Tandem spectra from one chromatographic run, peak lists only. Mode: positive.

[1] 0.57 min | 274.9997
[m=82.945;h=33,m=91.054;h=3,m=101.033;h=3,m=117.057;h=6,m=118.065;h=9,m=119.073;h=27,m=120.057;h=6,m=131.037;h=3,m=145.052;h=7,m=148.063;h=5,m=150.022;h=5,m=151.062;h=3,m=164.026;h=10,m=165.066;h=100,m=257.997;h=14,m=275.002;h=4]

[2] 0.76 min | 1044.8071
[m=122.924;h=10,m=158.964;h=33,m=226.952;h=100,m=228.957;h=22,m=242.926;h=13,m=264.857;h=9,m=316.871;h=10,m=332.845;h=15,m=362.927;h=19,m=364.931;h=10,m=400.831;h=8,m=430.915;h=28,m=432.919;h=19,m=452.843;h=8,m=468.818;h=11,m=498.901;h=11,m=500.907;h=8,m=520.832;h=9,m=536.805;h=9,m=566.887;h=8,m=568.896;h=8,m=588.815;h=7]

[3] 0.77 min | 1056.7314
[m=122.924;h=41,m=418.824;h=17,m=434.797;h=49,m=450.770;h=25,m=452.806;h=24,m=486.810;h=26,m=502.783;h=100,m=518.758;h=56,m=554.797;h=20,m=570.770;h=81,m=586.745;h=59,m=592.711;h=19,m=622.788;h=15,m=638.758;h=71,m=654.732;h=64,m=660.697;h=15,m=706.746;h=37,m=722.719;h=61,m=738.693;h=18,m=774.734;h=36,m=790.707;h=53,m=806.681;h=24]

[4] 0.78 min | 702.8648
[m=90.977;h=32,m=122.925;h=4,m=158.964;h=41,m=226.952;h=100,m=350.836;h=3,m=362.926;h=18,m=384.820;h=3,m=430.913;h=5,m=452.808;h=3,m=470.778;h=2,m=502.742;h=2,m=504.739;h=5,m=520.715;h=3]

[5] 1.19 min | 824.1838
[m=97.029;h=5,m=122.071;h=25,m=123.079;h=2,m=136.061;h=12,m=144.048;h=5,m=240.068;h=3,m=250.094;h=100,m=265.112;h=12,m=283.123;h=32,m=292.355;h=2,m=325.137;h=4,m=379.143;h=6,m=415.166;h=6,m=459.110;h=4,m=477.120;h=57,m=495.130;h=86,m=573.141;h=6,m=575.097;h=60,m=591.150;h=8,m=671.118;h=19,m=689.133;h=6,m=824.182;h=15]

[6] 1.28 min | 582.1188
[m=76.022;h=9,m=130.050;h=3,m=130.065;h=11,m=143.073;h=3,m=144.012;h=2,m=148.076;h=3,m=162.022;h=14,m=178.042;h=18,m=179.049;h=24,m=221.048;h=4,m=233.060;h=8,m=245.025;h=17,m=254.161;h=9,m=257.025;h=100,m=259.022;h=5,m=308.092;h=31]

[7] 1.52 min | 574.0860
[m=129.102;h=6,m=199.959;h=14,m=271.037;h=6,m=298.007;h=6,m=312.023;h=5,m=314.003;h=8,m=315.010;h=35,m=332.013;h=48,m=333.020;h=91,m=343.995;h=5,m=350.022;h=8,m=356.013;h=24,m=357.012;h=5,m=397.045;h=8,m=399.043;h=43,m=415.045;h=4,m=425.059;h=8,m=441.024;h=6,m=459.035;h=21,m=515.071;h=11,m=556.075;h=12,m=574.085;h=100]

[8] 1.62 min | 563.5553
[m=110.072;h=59,m=112.051;h=8,m=122.072;h=16,m=123.080;h=69,m=124.088;h=100,m=136.063;h=78,m=149.083;h=5,m=167.094;h=4,m=177.035;h=5,m=221.142;h=8,m=249.137;h=4,m=253.114;h=8,m=263.099;h=30,m=264.106;h=18,m=265.114;h=7,m=281.110;h=5,m=283.125;h=13,m=314.042;h=24,m=394.009;h=7,m=395.018;h=5,m=410.031;h=4,m=428.043;h=8]

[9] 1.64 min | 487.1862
[m=70.065;h=12,m=81.045;h=3,m=84.045;h=2,m=84.081;h=5,m=86.097;h=4,m=110.072;h=7,m=113.060;h=2,m=122.072;h=100,m=123.080;h=5,m=129.038;h=3,m=129.103;h=6,m=139.099;h=5,m=141.056;h=10,m=144.049;h=2,m=167.095;h=4,m=253.115;h=4,m=299.122;h=6,m=469.181;h=3,m=487.191;h=13]

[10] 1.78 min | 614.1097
[m=85.040;h=2,m=131.045;h=8,m=153.066;h=3,m=155.082;h=24,m=156.090;h=2,m=181.061;h=100,m=182.069;h=7,m=193.028;h=6,m=238.083;h=3,m=239.090;h=2,m=247.039;h=19,m=256.093;h=57,m=257.101;h=7,m=304.060;h=5,m=322.071;h=87]

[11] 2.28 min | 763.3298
[m=157.134;h=9,m=166.055;h=21,m=171.078;h=16,m=203.105;h=38,m=217.066;h=19,m=235.077;h=68,m=241.082;h=9,m=245.060;h=9,m=263.072;h=82,m=283.096;h=15,m=299.139;h=10,m=300.120;h=9,m=316.100;h=17,m=317.149;h=41,m=334.110;h=100,m=403.131;h=10,m=419.201;h=28,m=431.127;h=17,m=447.196;h=53,m=516.217;h=13,m=544.213;h=19,m=561.241;h=51]

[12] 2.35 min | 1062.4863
[m=127.086;h=10,m=155.081;h=5,m=224.101;h=2,m=226.118;h=4,m=244.128;h=12,m=268.128;h=4,m=270.108;h=5,m=301.151;h=4,m=321.156;h=3,m=339.166;h=4,m=414.199;h=17,m=477.208;h=4,m=493.241;h=4,m=495.214;h=3,m=511.250;h=71,m=534.224;h=3,m=568.273;h=20,m=780.350;h=11,m=819.361;h=4,m=837.374;h=9,m=1044.472;h=7,m=1062.485;h=100]

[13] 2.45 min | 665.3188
[m=214.098;h=100,m=224.067;h=2,m=241.109;h=12,m=252.077;h=21,m=253.109;h=2,m=254.093;h=3,m=269.104;h=10,m=286.131;h=4,m=312.075;h=13,m=369.167;h=7,m=380.136;h=9,m=397.163;h=5,m=426.189;h=5,m=437.157;h=8,m=454.184;h=8,m=539.272;h=23,m=567.268;h=17]

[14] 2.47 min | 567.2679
[m=86.096;h=2,m=214.098;h=14,m=241.109;h=100,m=252.077;h=3,m=269.104;h=24,m=286.131;h=13,m=367.152;h=3,m=369.168;h=43,m=397.163;h=30,m=426.190;h=31,m=453.200;h=2,m=454.184;h=47,m=539.273;h=98,m=567.268;h=50]

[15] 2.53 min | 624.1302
[m=76.021;h=5,m=86.060;h=2,m=129.102;h=2,m=130.065;h=10,m=136.076;h=3,m=143.073;h=2,m=162.022;h=8,m=178.042;h=18,m=179.048;h=15,m=203.103;h=6,m=221.048;h=4,m=231.098;h=3,m=233.059;h=4,m=257.025;h=100,m=259.021;h=7,m=274.141;h=4,m=275.144;h=3,m=308.092;h=19,m=435.121;h=3,m=439.129;h=5,m=465.132;h=7,m=550.148;h=2]

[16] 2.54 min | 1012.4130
[m=185.056;h=2,m=187.108;h=100,m=240.098;h=2,m=268.093;h=18,m=286.105;h=11,m=295.095;h=17,m=339.169;h=2,m=357.179;h=2,m=367.162;h=21,m=385.173;h=16,m=571.277;h=2]

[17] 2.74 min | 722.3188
[m=84.046;h=2,m=98.061;h=3,m=126.057;h=2,m=195.116;h=3,m=203.122;h=4,m=216.102;h=5,m=217.086;h=5,m=226.123;h=12,m=234.113;h=3,m=244.134;h=3,m=267.121;h=7,m=295.117;h=4,m=314.141;h=3,m=323.177;h=8,m=328.172;h=7,m=331.168;h=20,m=341.188;h=5,m=392.172;h=7,m=410.212;h=3,m=428.122;h=3,m=428.153;h=4,m=428.223;h=100]

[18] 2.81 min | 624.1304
[m=76.021;h=6,m=84.044;h=2,m=84.081;h=2,m=86.060;h=3,m=86.096;h=3,m=129.102;h=3,m=130.050;h=2,m=130.065;h=10,m=143.073;h=3,m=162.022;h=11,m=178.042;h=19,m=179.048;h=17,m=187.108;h=2,m=221.047;h=3,m=233.059;h=5,m=244.096;h=2,m=257.025;h=100,m=259.022;h=3,m=308.092;h=21,m=341.219;h=2]

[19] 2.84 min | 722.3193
[m=84.046;h=3,m=98.061;h=3,m=126.057;h=3,m=195.116;h=4,m=203.121;h=3,m=215.143;h=4,m=216.102;h=6,m=217.086;h=4,m=226.123;h=11,m=234.113;h=4,m=244.134;h=3,m=267.122;h=7,m=295.117;h=4,m=323.177;h=8,m=328.172;h=7,m=331.168;h=21,m=341.189;h=5,m=392.172;h=6,m=410.213;h=3,m=428.123;h=3,m=428.153;h=4,m=428.223;h=100]

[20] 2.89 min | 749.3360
[m=84.044;h=4,m=86.060;h=2,m=120.081;h=45,m=130.050;h=4,m=131.049;h=2,m=166.086;h=86,m=186.091;h=5,m=215.139;h=13,m=232.097;h=6,m=278.103;h=12,m=295.129;h=100,m=314.171;h=3,m=455.215;h=3]

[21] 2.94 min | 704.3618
[m=84.046;h=9,m=86.061;h=11,m=86.098;h=11,m=115.089;h=16,m=127.089;h=8,m=129.105;h=9,m=136.078;h=20,m=169.136;h=26,m=197.132;h=16,m=198.127;h=10,m=217.122;h=8,m=226.123;h=59,m=230.118;h=14,m=231.102;h=9,m=233.134;h=11,m=244.134;h=9,m=261.129;h=12,m=314.178;h=7,m=327.173;h=18,m=328.158;h=12,m=345.184;h=100,m=508.251;h=15]

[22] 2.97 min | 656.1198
[m=84.044;h=4,m=84.081;h=3,m=86.096;h=3,m=122.060;h=3,m=127.087;h=2,m=129.102;h=3,m=131.045;h=6,m=153.066;h=3,m=155.082;h=27,m=181.061;h=100,m=182.069;h=8,m=183.150;h=3,m=193.028;h=6,m=217.118;h=3,m=226.119;h=2,m=238.083;h=4,m=247.039;h=16,m=256.093;h=57,m=257.101;h=6,m=304.060;h=4,m=314.171;h=5,m=322.070;h=78]

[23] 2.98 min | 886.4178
[m=195.113;h=10,m=199.108;h=6,m=227.103;h=20,m=228.106;h=7,m=296.161;h=7,m=324.156;h=31,m=325.159;h=19,m=340.187;h=5,m=341.187;h=6,m=409.245;h=7,m=410.248;h=8,m=437.240;h=10,m=438.244;h=12,m=522.219;h=5,m=523.222;h=7,m=552.282;h=9,m=574.291;h=7,m=636.307;h=8,m=653.320;h=8,m=654.317;h=19,m=670.340;h=29,m=671.343;h=100]

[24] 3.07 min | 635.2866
[m=86.096;h=4,m=98.060;h=3,m=126.055;h=3,m=130.050;h=3,m=147.077;h=8,m=195.113;h=2,m=203.118;h=4,m=244.129;h=40,m=267.117;h=7,m=295.111;h=5,m=324.157;h=3,m=328.166;h=7,m=341.182;h=100,m=392.164;h=6,m=407.153;h=4,m=536.194;h=15]

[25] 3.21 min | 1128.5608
[m=116.070;h=3,m=136.076;h=6,m=169.133;h=9,m=197.128;h=7,m=227.102;h=15,m=229.118;h=3,m=233.128;h=13,m=261.123;h=14,m=326.171;h=16,m=342.181;h=4,m=360.191;h=10,m=441.234;h=6,m=461.240;h=5,m=489.233;h=33,m=604.296;h=100]

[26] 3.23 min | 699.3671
[m=86.062;h=6,m=86.098;h=16,m=115.089;h=7,m=127.089;h=8,m=129.105;h=7,m=155.085;h=30,m=186.128;h=14,m=197.133;h=6,m=211.150;h=5,m=215.144;h=5,m=217.124;h=7,m=226.124;h=15,m=256.136;h=11,m=284.093;h=7,m=284.132;h=97,m=314.179;h=12,m=355.169;h=9,m=369.223;h=25,m=397.219;h=42,m=486.182;h=7,m=486.269;h=100,m=529.275;h=8]

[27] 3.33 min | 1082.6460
[m=143.118;h=4,m=171.113;h=8,m=183.149;h=41,m=199.108;h=7,m=211.144;h=34,m=215.139;h=10,m=217.119;h=56,m=228.171;h=4,m=268.166;h=15,m=294.182;h=22,m=300.156;h=5,m=312.193;h=87,m=318.167;h=37,m=365.218;h=8,m=381.250;h=6,m=383.230;h=21,m=454.303;h=8,m=464.287;h=8,m=482.298;h=77,m=510.293;h=8,m=528.303;h=100,m=698.408;h=75]

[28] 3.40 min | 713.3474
[m=84.083;h=6,m=86.092;h=5,m=86.098;h=29,m=127.090;h=8,m=129.105;h=6,m=155.085;h=23,m=159.080;h=5,m=212.108;h=23,m=216.103;h=11,m=217.124;h=13,m=226.124;h=9,m=244.135;h=6,m=269.168;h=6,m=313.158;h=20,m=314.179;h=21,m=331.122;h=5,m=331.169;h=100,m=355.206;h=10,m=370.207;h=4,m=383.203;h=6,m=413.033;h=6,m=414.282;h=6]

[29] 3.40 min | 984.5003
[m=127.086;h=6,m=155.081;h=21,m=171.076;h=6,m=186.123;h=10,m=197.128;h=6,m=243.134;h=5,m=256.129;h=9,m=258.108;h=8,m=284.124;h=100,m=300.155;h=8,m=369.213;h=26,m=383.195;h=6,m=397.209;h=52,m=468.284;h=9,m=496.277;h=26,m=497.237;h=5,m=610.319;h=13,m=625.319;h=18,m=709.388;h=14,m=771.387;h=79,m=838.431;h=9,m=984.494;h=40]

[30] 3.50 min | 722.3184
[m=98.061;h=5,m=195.117;h=5,m=203.122;h=5,m=216.102;h=6,m=217.086;h=6,m=226.123;h=14,m=227.126;h=6,m=234.113;h=5,m=267.122;h=8,m=268.125;h=5,m=295.117;h=5,m=323.178;h=7,m=324.181;h=6,m=328.172;h=5,m=329.175;h=6,m=331.168;h=22,m=332.171;h=15,m=392.172;h=5,m=393.176;h=7,m=428.223;h=80,m=429.155;h=4,m=429.226;h=100]

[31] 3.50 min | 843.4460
[m=127.086;h=12,m=155.081;h=27,m=169.133;h=29,m=171.076;h=10,m=197.128;h=21,m=230.114;h=15,m=256.129;h=16,m=284.125;h=100,m=326.173;h=10,m=355.199;h=15,m=369.215;h=32,m=383.195;h=53,m=397.210;h=66,m=468.284;h=32,m=496.279;h=53,m=567.354;h=13,m=595.349;h=24,m=625.325;h=10,m=680.307;h=10,m=724.394;h=17,m=779.378;h=14,m=843.448;h=98]

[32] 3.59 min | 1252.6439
[m=127.087;h=3,m=155.081;h=15,m=171.077;h=3,m=186.124;h=7,m=215.138;h=3,m=243.134;h=3,m=247.131;h=3,m=256.131;h=5,m=284.126;h=57,m=300.158;h=3,m=337.914;h=3,m=369.216;h=22,m=379.198;h=3,m=397.211;h=43,m=468.285;h=7,m=496.278;h=16,m=497.238;h=4,m=610.320;h=13,m=643.333;h=100,m=643.453;h=4,m=709.388;h=12,m=856.443;h=67]

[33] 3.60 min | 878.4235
[m=171.079;h=2,m=408.191;h=2,m=433.247;h=3,m=468.182;h=3,m=474.200;h=2,m=491.228;h=17,m=519.223;h=14,m=536.273;h=2,m=537.234;h=5,m=604.313;h=8,m=632.308;h=3,m=633.291;h=2,m=650.319;h=7,m=665.321;h=4,m=686.356;h=3,m=703.382;h=17,m=731.377;h=4,m=732.360;h=6,m=749.388;h=15,m=860.418;h=2,m=861.403;h=13,m=878.431;h=100]

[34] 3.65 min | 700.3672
[m=86.098;h=3,m=98.098;h=3,m=130.052;h=3,m=147.079;h=13,m=169.137;h=18,m=197.132;h=10,m=227.107;h=5,m=233.133;h=17,m=244.090;h=3,m=244.103;h=6,m=244.134;h=100,m=261.128;h=7,m=294.187;h=4,m=407.201;h=3,m=457.254;h=2,m=504.255;h=20]

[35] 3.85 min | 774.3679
[m=86.096;h=3,m=122.071;h=3,m=127.086;h=3,m=129.102;h=4,m=130.050;h=4,m=136.075;h=2,m=147.076;h=14,m=226.156;h=3,m=227.103;h=4,m=233.129;h=13,m=244.130;h=100,m=261.124;h=7,m=271.130;h=5,m=314.172;h=3,m=357.250;h=3,m=360.142;h=4,m=368.184;h=3,m=407.193;h=3,m=431.104;h=5,m=432.107;h=8,m=504.246;h=25,m=657.322;h=6]

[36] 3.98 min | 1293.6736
[m=217.134;h=21,m=218.137;h=4,m=230.113;h=3,m=245.114;h=100,m=246.117;h=19,m=268.166;h=5,m=273.161;h=2,m=314.171;h=3,m=387.241;h=5,m=388.244;h=2,m=392.184;h=4,m=415.235;h=8,m=416.238;h=4,m=489.235;h=34,m=490.238;h=20,m=659.340;h=22,m=660.343;h=26]

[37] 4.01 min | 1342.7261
[m=171.076;h=3,m=185.165;h=3,m=213.087;h=7,m=215.139;h=12,m=217.134;h=12,m=230.114;h=100,m=243.134;h=43,m=245.113;h=59,m=268.166;h=3,m=329.182;h=5,m=356.218;h=23,m=415.233;h=4,m=427.291;h=6,m=455.286;h=25,m=489.234;h=24,m=659.337;h=27,m=681.318;h=5,m=682.322;h=6,m=683.314;h=3,m=684.389;h=35,m=856.764;h=3,m=1095.157;h=3]

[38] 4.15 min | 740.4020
[m=86.098;h=33,m=147.079;h=16,m=159.115;h=11,m=169.136;h=20,m=183.152;h=42,m=184.156;h=15,m=187.111;h=10,m=201.127;h=8,m=211.148;h=24,m=212.107;h=52,m=212.152;h=10,m=213.110;h=16,m=244.134;h=100,m=245.137;h=43,m=300.198;h=52,m=301.201;h=30,m=422.249;h=8,m=423.252;h=10,m=440.259;h=12,m=441.262;h=22,m=511.297;h=22,m=512.300;h=51]

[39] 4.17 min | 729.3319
[m=86.098;h=11,m=127.089;h=5,m=130.052;h=6,m=147.079;h=18,m=155.084;h=12,m=205.076;h=7,m=226.123;h=10,m=227.107;h=4,m=244.103;h=6,m=244.134;h=100,m=284.130;h=30,m=285.133;h=18,m=316.110;h=8,m=343.205;h=11,m=345.184;h=5,m=369.219;h=5,m=370.224;h=6,m=373.134;h=21,m=397.217;h=9,m=398.219;h=11,m=514.297;h=15,m=515.300;h=37]

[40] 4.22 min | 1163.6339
[m=167.081;h=5,m=184.108;h=7,m=195.076;h=5,m=201.123;h=6,m=212.103;h=55,m=229.155;h=91,m=264.134;h=2,m=309.149;h=3,m=326.172;h=4,m=343.198;h=5,m=423.225;h=4,m=440.252;h=100,m=651.337;h=4,m=668.362;h=29]

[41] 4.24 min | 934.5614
[m=98.060;h=4,m=126.055;h=3,m=183.149;h=30,m=211.144;h=33,m=229.155;h=37,m=244.130;h=2,m=326.208;h=82,m=439.292;h=100]

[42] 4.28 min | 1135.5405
[m=155.081;h=18,m=256.128;h=13,m=266.151;h=9,m=284.124;h=100,m=311.171;h=9,m=369.213;h=29,m=397.209;h=63,m=411.224;h=8,m=468.279;h=13,m=496.278;h=25,m=610.319;h=12,m=625.319;h=22,m=694.341;h=8,m=709.386;h=17,m=779.433;h=9,m=807.426;h=19,m=824.450;h=50,m=838.430;h=9,m=922.429;h=64,m=1020.535;h=28,m=1037.558;h=20,m=1135.538;h=42]

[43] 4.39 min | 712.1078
[m=137.027;h=6,m=178.054;h=5,m=224.034;h=7,m=224.061;h=73,m=315.004;h=5,m=356.032;h=28,m=358.047;h=6,m=374.043;h=7,m=384.028;h=37,m=402.039;h=48,m=425.056;h=16,m=443.066;h=15,m=453.051;h=23,m=470.979;h=6,m=471.062;h=100,m=489.072;h=51,m=512.089;h=10,m=530.100;h=9,m=540.085;h=5,m=558.097;h=17,m=607.083;h=5,m=694.115;h=11]

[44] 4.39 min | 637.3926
[m=86.096;h=10,m=120.081;h=4,m=136.076;h=4,m=183.150;h=45,m=199.108;h=3,m=211.145;h=30,m=217.119;h=100,m=244.130;h=2,m=308.199;h=12,m=330.203;h=2,m=393.289;h=3,m=421.283;h=13,m=427.258;h=24,m=637.396;h=5]

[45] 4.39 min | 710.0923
[m=86.098;h=4,m=137.026;h=6,m=194.048;h=21,m=222.044;h=15,m=315.002;h=8,m=328.033;h=7,m=333.013;h=4,m=356.029;h=43,m=358.044;h=9,m=374.040;h=11,m=384.025;h=40,m=402.036;h=61,m=420.048;h=5,m=425.052;h=23,m=427.068;h=6,m=443.063;h=23,m=453.048;h=20,m=470.978;h=4,m=471.058;h=100,m=489.069;h=51,m=579.084;h=5,m=692.095;h=30]

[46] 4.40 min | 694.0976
[m=137.023;h=27,m=206.045;h=18,m=224.056;h=52,m=314.997;h=10,m=356.023;h=35,m=374.034;h=23,m=384.019;h=37,m=402.029;h=66,m=420.040;h=9,m=425.045;h=33,m=443.055;h=47,m=453.040;h=27,m=461.065;h=9,m=471.050;h=100,m=489.060;h=41,m=507.071;h=8,m=512.076;h=8,m=540.072;h=11,m=558.082;h=12,m=579.071;h=8,m=607.066;h=13,m=694.097;h=18]

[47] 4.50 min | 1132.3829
[m=116.071;h=10,m=183.149;h=41,m=211.144;h=46,m=229.155;h=13,m=324.228;h=33,m=326.208;h=10,m=439.292;h=100]

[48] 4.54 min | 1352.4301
[m=120.080;h=10,m=141.102;h=12,m=169.097;h=8,m=199.107;h=12,m=217.133;h=5,m=227.102;h=29,m=229.118;h=9,m=245.128;h=4,m=298.155;h=3,m=316.165;h=5,m=326.171;h=4,m=344.133;h=2,m=344.181;h=64,m=491.249;h=12,m=542.262;h=3,m=659.339;h=100]

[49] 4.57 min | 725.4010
[m=86.098;h=7,m=110.073;h=16,m=116.072;h=10,m=183.153;h=33,m=211.148;h=25,m=214.102;h=23,m=223.160;h=9,m=232.113;h=18,m=241.113;h=10,m=251.155;h=12,m=252.081;h=7,m=259.124;h=43,m=270.093;h=18,m=287.120;h=13,m=326.214;h=10,m=355.183;h=7,m=372.211;h=62,m=376.231;h=9,m=383.179;h=9,m=400.206;h=100,m=610.348;h=9,m=725.411;h=30]

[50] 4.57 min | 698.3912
[m=86.098;h=17,m=89.061;h=6,m=127.089;h=11,m=155.084;h=26,m=183.153;h=33,m=211.148;h=13,m=215.143;h=7,m=217.138;h=17,m=229.159;h=6,m=240.176;h=7,m=243.139;h=14,m=244.134;h=16,m=245.134;h=10,m=252.139;h=9,m=268.171;h=8,m=300.198;h=26,m=337.230;h=34,m=356.224;h=6,m=357.220;h=18,m=365.226;h=23,m=454.275;h=100,m=601.348;h=5]

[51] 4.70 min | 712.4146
[m=96.082;h=7,m=112.089;h=11,m=141.104;h=38,m=152.084;h=14,m=153.105;h=16,m=166.100;h=8,m=180.080;h=26,m=181.100;h=16,m=183.127;h=39,m=195.127;h=9,m=217.138;h=22,m=223.123;h=28,m=229.159;h=86,m=292.182;h=19,m=300.177;h=7,m=320.178;h=33,m=397.231;h=12,m=439.254;h=100,m=456.281;h=12,m=467.248;h=16,m=599.342;h=47,m=695.401;h=8]

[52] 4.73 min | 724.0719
[m=147.079;h=16,m=244.134;h=100,m=254.034;h=34,m=271.011;h=18,m=315.002;h=29,m=356.029;h=70,m=358.045;h=19,m=374.041;h=26,m=384.026;h=92,m=402.037;h=58,m=425.053;h=43,m=443.064;h=46,m=453.048;h=30,m=471.059;h=59,m=489.069;h=22,m=494.075;h=22,m=512.086;h=33,m=530.097;h=23,m=540.081;h=28,m=558.093;h=41,m=560.072;h=23,m=696.089;h=49]

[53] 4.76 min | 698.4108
[m=84.046;h=45,m=86.098;h=17,m=101.072;h=42,m=115.088;h=17,m=120.083;h=8,m=169.136;h=26,m=197.132;h=36,m=198.127;h=15,m=214.159;h=14,m=226.123;h=100,m=242.154;h=10,m=243.139;h=18,m=307.182;h=15,m=325.193;h=38,m=339.209;h=45,m=410.285;h=14,m=438.280;h=37,m=468.254;h=22,m=539.330;h=7,m=567.325;h=26,m=599.352;h=22,m=698.421;h=61]

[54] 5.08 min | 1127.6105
[m=120.081;h=10,m=217.134;h=8,m=245.130;h=8,m=342.183;h=13,m=343.186;h=6,m=346.162;h=4,m=427.274;h=6,m=428.276;h=4,m=455.268;h=13,m=456.271;h=7,m=472.293;h=5,m=473.296;h=5,m=555.335;h=5,m=583.327;h=16,m=584.329;h=19,m=683.398;h=5,m=781.462;h=8,m=782.466;h=24,m=928.480;h=13,m=929.484;h=68,m=1083.585;h=6,m=1127.611;h=100]

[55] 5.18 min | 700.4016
[m=86.098;h=7,m=183.153;h=8,m=211.148;h=3,m=212.107;h=4,m=229.159;h=4,m=230.117;h=3,m=266.117;h=3,m=334.180;h=3,m=376.230;h=6,m=429.293;h=48,m=447.267;h=4,m=457.289;h=10,m=462.242;h=8,m=475.298;h=21,m=526.346;h=6,m=530.307;h=3,m=554.343;h=5,m=572.248;h=3,m=572.354;h=100,m=575.330;h=5,m=655.392;h=45,m=683.387;h=15]

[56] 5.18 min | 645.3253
[m=86.096;h=3,m=115.087;h=10,m=116.071;h=2,m=120.081;h=4,m=127.087;h=3,m=183.149;h=4,m=217.134;h=26,m=224.103;h=12,m=229.155;h=100,m=242.114;h=3,m=245.129;h=6,m=252.098;h=4,m=263.139;h=3,m=270.109;h=13,m=326.150;h=3,m=371.172;h=7,m=389.183;h=20,m=417.177;h=21,m=473.275;h=3,m=486.234;h=3,m=514.228;h=3,m=645.327;h=3]

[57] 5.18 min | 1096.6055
[m=120.080;h=14,m=195.112;h=5,m=201.086;h=5,m=217.133;h=14,m=245.128;h=13,m=316.151;h=8,m=342.181;h=21,m=358.212;h=6,m=426.201;h=5,m=427.271;h=12,m=444.210;h=4,m=455.266;h=21,m=472.293;h=12,m=486.271;h=8,m=555.331;h=8,m=583.325;h=42,m=653.402;h=5,m=682.394;h=9,m=753.463;h=5,m=781.461;h=39,m=898.468;h=100,m=1096.596;h=25]

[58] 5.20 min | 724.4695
[m=86.098;h=2,m=87.045;h=23,m=89.061;h=100,m=101.061;h=2,m=103.077;h=2,m=117.093;h=2,m=129.093;h=2,m=131.073;h=5,m=133.088;h=64,m=147.104;h=3,m=175.100;h=4,m=177.115;h=10,m=183.153;h=2,m=217.138;h=2,m=221.143;h=3,m=244.133;h=2,m=263.145;h=2,m=337.230;h=2]

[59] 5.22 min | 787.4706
[m=86.097;h=4,m=110.072;h=2,m=120.081;h=2,m=122.072;h=2,m=183.150;h=2,m=211.145;h=2,m=215.140;h=2,m=226.120;h=3,m=229.155;h=3,m=230.114;h=3,m=244.131;h=3,m=403.274;h=8,m=449.278;h=2,m=462.238;h=2,m=546.332;h=16,m=575.325;h=2,m=628.385;h=4,m=629.372;h=9,m=657.366;h=5,m=674.392;h=54,m=688.410;h=4,m=787.476;h=100]

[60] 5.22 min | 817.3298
[m=116.071;h=5,m=183.149;h=12,m=211.144;h=10,m=213.124;h=7,m=229.155;h=2,m=253.073;h=3,m=281.068;h=9,m=326.208;h=8,m=366.156;h=100,m=394.151;h=14,m=464.134;h=5,m=604.287;h=5,m=719.348;h=24]

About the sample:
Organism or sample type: Escherichia coli
Acquired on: Orbitrap ID-X
This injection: method: Orbitrap ID-X LC-MS/MS; extract: XAD resin
Study: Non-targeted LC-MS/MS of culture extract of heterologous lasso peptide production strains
